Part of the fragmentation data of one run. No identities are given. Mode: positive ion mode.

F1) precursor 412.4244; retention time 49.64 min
[218.1387, 0.061] [300.3278, 0.047] [301.2114, 0.211] [352.3690, 0.053] [394.4700, 1.000] [395.3475, 0.180]

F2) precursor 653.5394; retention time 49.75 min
[265.2493, 0.185] [341.3383, 0.358] [342.4010, 0.923] [343.3966, 0.442] [541.3408, 0.192] [595.6741, 0.235] [597.4038, 1.000] [598.4496, 0.272] [635.6644, 0.695] [636.5978, 0.369]

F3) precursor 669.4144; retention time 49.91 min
[250.2532, 0.199] [251.2557, 0.101] [264.2688, 0.085] [499.2383, 1.000] [500.2409, 0.379] [555.3005, 0.826] [556.3040, 0.313] [611.3630, 0.233] [612.3666, 0.126] [669.4053, 0.385]

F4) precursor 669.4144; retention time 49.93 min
[250.2568, 0.176] [295.3495, 0.061] [311.2903, 0.041] [489.6829, 0.083] [506.4765, 0.055] [507.5161, 0.048] [611.4483, 1.000] [651.6620, 0.227] [652.5335, 0.082]

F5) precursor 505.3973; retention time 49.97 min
[379.4473, 0.062] [433.4583, 0.051] [443.4501, 0.045] [445.4686, 0.177] [447.4356, 0.092] [459.4369, 0.072] [469.5032, 0.133] [487.3932, 1.000] [488.4778, 0.289] [496.9257, 0.159]

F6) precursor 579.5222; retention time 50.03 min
[239.1867, 0.548] [240.2022, 0.433] [247.1845, 0.185] [248.2014, 0.207] [265.2036, 1.000] [266.1910, 0.950] [267.1852, 0.129] [321.2549, 0.325] [322.2682, 0.452] [504.5197, 0.273]

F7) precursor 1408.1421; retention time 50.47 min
[703.7444, 0.934] [704.6807, 1.000] [705.6565, 0.253] [718.6927, 0.046] [886.7416, 0.538] [887.7423, 0.799] [888.7096, 0.237]

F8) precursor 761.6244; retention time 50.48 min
[183.9879, 1.000] [185.0069, 0.163] [576.6611, 0.115] [702.5789, 0.072] [703.6012, 0.138] [743.8011, 0.073]

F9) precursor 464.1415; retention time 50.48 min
[147.0652, 0.091] [149.0445, 0.184] [151.0416, 0.073] [341.0165, 0.161] [342.0184, 0.144] [343.0150, 1.000] [359.0276, 0.112] [360.0267, 0.109] [361.0256, 0.657] [431.0859, 0.277]

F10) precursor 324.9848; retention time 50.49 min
[251.3097, 0.085] [265.2373, 0.230] [266.2240, 0.065] [267.2531, 0.121] [279.2306, 0.069] [283.2863, 0.102] [288.1723, 0.062] [289.2311, 0.097] [306.3503, 0.342] [307.3463, 1.000]

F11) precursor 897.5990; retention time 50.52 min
[637.7981, 0.155] [703.5967, 1.000] [710.6786, 0.199] [712.7708, 0.177] [767.7112, 0.148] [830.9674, 0.169] [837.7629, 0.205] [839.7162, 0.135] [879.6796, 0.521] [880.7344, 0.133]

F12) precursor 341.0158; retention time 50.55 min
[81.0506, 0.050] [95.0610, 0.075] [97.1158, 0.071] [109.0822, 0.063] [267.2116, 0.068] [285.2262, 0.167] [324.9685, 1.000] [341.0175, 0.463]

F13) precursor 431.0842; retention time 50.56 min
[341.0452, 0.183] [342.0586, 0.193] [343.0191, 1.000] [361.0243, 0.143]

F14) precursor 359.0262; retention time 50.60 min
[203.0717, 0.132] [219.0944, 0.241] [263.2760, 0.129] [270.9908, 0.106] [299.2713, 0.136] [300.1058, 0.102] [315.3399, 0.098] [340.2435, 0.248] [341.3541, 1.000] [342.2972, 0.214]

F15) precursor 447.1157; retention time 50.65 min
[147.0654, 0.069] [149.0230, 0.198] [149.0447, 0.201] [341.0168, 0.172] [342.0171, 0.151] [343.0149, 1.000] [359.0282, 0.115] [360.0296, 0.083] [361.0256, 0.624] [431.0857, 0.135]

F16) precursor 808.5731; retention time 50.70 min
[184.0184, 1.000] [185.0076, 0.228] [186.0692, 0.067] [726.7195, 0.219] [749.6978, 0.063]

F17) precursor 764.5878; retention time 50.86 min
[184.0182, 0.063] [577.6151, 0.076] [578.6150, 0.084] [579.6213, 0.506] [623.6048, 0.219] [666.5693, 0.059] [706.6260, 1.000]

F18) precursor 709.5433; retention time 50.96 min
[184.0731, 1.000] [185.0768, 0.332] [186.0775, 0.254]

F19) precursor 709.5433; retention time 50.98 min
[184.0333, 1.000] [185.0074, 0.340] [186.0094, 0.206]

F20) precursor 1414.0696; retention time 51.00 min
[706.7335, 0.879] [707.6315, 1.000] [708.6133, 0.211] [720.6848, 0.124] [721.6780, 0.145] [889.6863, 0.049] [890.7274, 0.065]

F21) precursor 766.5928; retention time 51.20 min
[146.9817, 0.346] [184.0731, 1.000] [185.0769, 0.098] [561.4860, 0.189] [583.4687, 0.504] [625.5100, 0.164] [668.4579, 0.176] [707.4603, 0.255]

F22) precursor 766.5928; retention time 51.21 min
[183.9667, 0.085] [583.4803, 0.204] [624.6674, 0.075] [625.5557, 0.522] [668.5228, 0.148] [707.5174, 1.000] [708.5981, 0.513]

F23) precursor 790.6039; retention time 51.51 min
[184.0311, 0.289] [603.6572, 0.100] [604.7117, 0.173] [605.6617, 1.000] [649.6610, 0.337] [692.5928, 0.123] [731.6893, 0.070] [732.6639, 0.724] [772.7078, 0.080]

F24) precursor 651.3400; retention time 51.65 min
[277.1899, 0.122] [295.2443, 0.991] [321.9816, 0.515] [341.2986, 0.047] [632.7528, 0.048] [634.2114, 1.000]

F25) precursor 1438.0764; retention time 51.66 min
[706.6188, 0.896] [720.6558, 0.130] [732.6295, 1.000] [746.6533, 0.134] [889.6639, 0.052] [915.6630, 0.065] [1379.1191, 0.045]

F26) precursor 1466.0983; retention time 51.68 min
[732.7633, 0.651] [733.6780, 1.000] [734.5986, 0.553] [746.6713, 0.086] [747.6666, 0.143] [748.6403, 0.083] [916.7164, 0.062] [917.7118, 0.043] [1407.0950, 0.057]

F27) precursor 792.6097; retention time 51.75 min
[184.0404, 0.081] [607.7752, 0.062] [609.7213, 0.047] [651.6568, 0.102] [733.6354, 0.413] [734.7031, 1.000] [774.6536, 0.051]

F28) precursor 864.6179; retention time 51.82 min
[540.6978, 0.130] [653.6458, 0.335] [679.6843, 0.468] [733.6638, 0.041] [754.6869, 0.057] [804.7485, 0.041] [805.8170, 0.072] [806.6834, 1.000] [846.7281, 0.134]

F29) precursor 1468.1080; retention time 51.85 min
[124.9997, 0.119] [184.0731, 1.000] [185.0767, 0.213] [186.0775, 0.110]

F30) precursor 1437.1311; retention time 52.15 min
[705.6494, 0.644] [732.6360, 1.000] [746.6295, 0.086] [915.6647, 0.986] [916.6823, 0.043]

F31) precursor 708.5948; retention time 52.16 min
[184.0731, 1.000] [185.0767, 0.355] [186.0775, 0.247]

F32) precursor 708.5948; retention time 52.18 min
[183.9746, 1.000] [184.9520, 0.363] [185.9398, 0.226] [690.5983, 0.044]

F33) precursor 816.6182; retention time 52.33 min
[183.9601, 0.295] [629.6060, 0.194] [630.6050, 0.216] [631.5992, 1.000] [633.5616, 0.185] [718.5181, 0.270] [757.5270, 0.938] [758.6368, 0.393] [798.6011, 0.084] [799.6185, 0.125]

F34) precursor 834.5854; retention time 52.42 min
[184.0116, 1.000] [184.9873, 0.249] [186.0578, 0.076] [207.9404, 0.047] [627.6127, 0.055] [649.6218, 0.245] [747.5831, 0.106]

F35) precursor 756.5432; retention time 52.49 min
[184.0072, 0.133] [572.5904, 0.154] [573.5839, 0.161] [695.7913, 0.098] [696.6266, 0.789] [697.5623, 1.000]

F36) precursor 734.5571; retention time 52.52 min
[184.0331, 1.000] [185.0202, 0.289] [186.0352, 0.103]

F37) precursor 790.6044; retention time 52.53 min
[184.0190, 0.253] [591.6716, 0.095] [604.7209, 0.068] [605.6706, 0.500] [649.6250, 0.138] [692.5837, 0.102] [732.6788, 1.000]

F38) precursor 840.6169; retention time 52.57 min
[629.6835, 0.054] [653.8105, 0.116] [654.7111, 0.143] [655.6397, 1.000] [781.6580, 0.048] [782.6809, 0.454]

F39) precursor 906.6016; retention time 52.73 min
[478.3927, 0.154] [526.4081, 0.553] [527.4688, 0.116] [649.4156, 0.097] [650.5091, 0.343] [783.8913, 0.098] [846.6058, 1.000] [847.7159, 0.274] [888.5720, 0.189] [889.8535, 0.109]

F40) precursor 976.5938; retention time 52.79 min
[391.4399, 0.167] [615.3841, 0.114] [617.6972, 0.237] [715.8032, 0.231] [716.5963, 0.270] [782.7408, 1.000] [790.5808, 0.128] [889.5567, 0.128] [948.3377, 0.168] [958.9834, 0.375]

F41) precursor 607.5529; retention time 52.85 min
[247.2017, 0.249] [248.1903, 0.194] [265.2237, 0.996] [266.2231, 1.000] [267.2231, 0.527] [268.2343, 0.363] [321.2838, 0.209] [322.2681, 0.260] [532.5882, 0.247] [533.5948, 0.101]

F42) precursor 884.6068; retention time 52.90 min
[184.0730, 1.000] [310.0040, 0.127] [478.3311, 0.116] [502.3272, 0.309] [503.3350, 0.042] [575.4949, 0.053] [628.2574, 0.056] [824.4738, 0.072]

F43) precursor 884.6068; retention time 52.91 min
[184.0887, 0.082] [310.1029, 0.085] [478.4993, 0.136] [502.4785, 0.336] [504.4843, 0.076] [602.4362, 0.074] [628.4219, 0.281] [824.6016, 1.000] [825.6454, 0.127] [866.7631, 0.158]

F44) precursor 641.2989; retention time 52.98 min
[249.2318, 0.052] [267.2597, 0.845] [340.0510, 0.343] [622.7448, 0.067] [624.2568, 1.000]

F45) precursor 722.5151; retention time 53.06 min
[184.0658, 0.502] [185.0354, 0.100] [359.3086, 0.354] [362.3442, 0.054] [364.3190, 1.000] [597.5989, 0.103] [598.6138, 0.083] [704.6384, 0.156]

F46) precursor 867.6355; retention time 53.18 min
[656.7299, 0.140] [807.6317, 0.111] [808.5614, 0.161] [809.6477, 1.000] [849.7163, 0.154]

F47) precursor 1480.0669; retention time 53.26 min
[720.7313, 0.518] [721.6494, 0.939] [722.6652, 0.475] [734.6589, 0.104] [735.7241, 0.138] [758.6433, 0.720] [759.6948, 1.000] [760.7397, 0.714] [772.6964, 0.088] [1421.2765, 0.115]

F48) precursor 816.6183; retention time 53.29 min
[184.0730, 1.000] [605.5504, 0.230] [631.5571, 0.069] [633.5148, 0.066] [718.4795, 0.109] [757.5081, 0.076]

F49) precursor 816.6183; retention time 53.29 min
[184.0572, 0.114] [605.6589, 1.000] [629.7245, 0.115] [630.7212, 0.154] [631.6761, 0.995] [718.6798, 0.224] [757.6136, 0.626] [758.6875, 0.816] [798.7297, 0.101] [799.7723, 0.067]

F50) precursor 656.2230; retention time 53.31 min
[237.0305, 0.133] [238.0239, 0.080] [607.3696, 0.109] [608.2192, 1.000]

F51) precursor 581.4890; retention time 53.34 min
[199.1862, 0.053] [201.1372, 0.080] [265.1772, 0.071] [267.1897, 0.122] [279.2501, 1.000] [283.1982, 0.081] [297.3596, 0.057] [525.3416, 0.069] [563.5367, 0.377] [564.6439, 0.076]

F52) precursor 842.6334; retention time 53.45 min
[183.9528, 0.236] [655.6336, 0.089] [656.6512, 0.154] [657.6535, 1.000] [783.5392, 0.175] [784.6127, 0.320] [824.5938, 0.060]

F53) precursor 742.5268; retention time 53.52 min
[146.9818, 0.091] [184.0732, 1.000] [313.2736, 0.146] [314.2773, 0.192] [315.2798, 0.101] [559.4691, 0.078] [599.5035, 0.061] [600.5065, 0.078] [601.5093, 0.666] [683.4617, 0.051]

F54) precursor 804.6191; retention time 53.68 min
[183.9990, 0.097] [605.6725, 0.712] [619.7693, 0.044] [621.6188, 0.147] [744.7861, 0.112] [745.6130, 0.952] [746.6849, 1.000]

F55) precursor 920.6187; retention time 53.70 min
[639.7805, 0.211] [735.8201, 0.417] [797.5560, 0.271] [844.9734, 0.243] [860.8073, 0.258] [861.6989, 0.537] [862.8116, 0.395] [885.9800, 0.269] [902.6578, 1.000] [903.6821, 0.471]

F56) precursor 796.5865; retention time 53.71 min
[183.9967, 1.000] [236.0520, 0.065] [338.3248, 0.042] [361.3416, 0.109] [625.6624, 0.045] [655.6719, 0.074] [673.6094, 0.109] [714.7312, 0.215] [737.5669, 0.336] [778.6296, 0.080]

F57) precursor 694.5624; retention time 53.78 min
[184.0731, 1.000] [185.0767, 0.256] [186.0775, 0.103]

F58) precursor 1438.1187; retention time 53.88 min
[690.6773, 0.043] [691.9030, 0.089] [692.7067, 1.000] [706.7070, 0.124] [746.6930, 0.789] [747.6885, 0.071] [760.7111, 0.164] [929.7483, 0.112] [1379.1934, 0.056]

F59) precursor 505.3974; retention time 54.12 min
[281.0710, 0.143] [283.1174, 0.145] [417.1434, 0.129] [445.4300, 0.095] [446.4052, 0.083] [447.4807, 0.111] [486.7043, 0.107] [487.5012, 1.000] [488.5473, 0.178] [496.9715, 0.240]

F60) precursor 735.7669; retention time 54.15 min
[184.0730, 1.000] [185.0767, 0.176] [186.0774, 0.045] [368.3880, 0.733]

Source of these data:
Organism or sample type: Homo sapiens
Instrument: LTQ Orbitrap Velos
Preparation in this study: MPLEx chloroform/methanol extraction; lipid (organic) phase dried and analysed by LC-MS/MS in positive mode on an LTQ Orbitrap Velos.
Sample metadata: treatment: MERS-CoV delta4b mutant infection; method: lipidomics, positive mode; material: Calu-3 2B4 cells; time: 3 hours
Project: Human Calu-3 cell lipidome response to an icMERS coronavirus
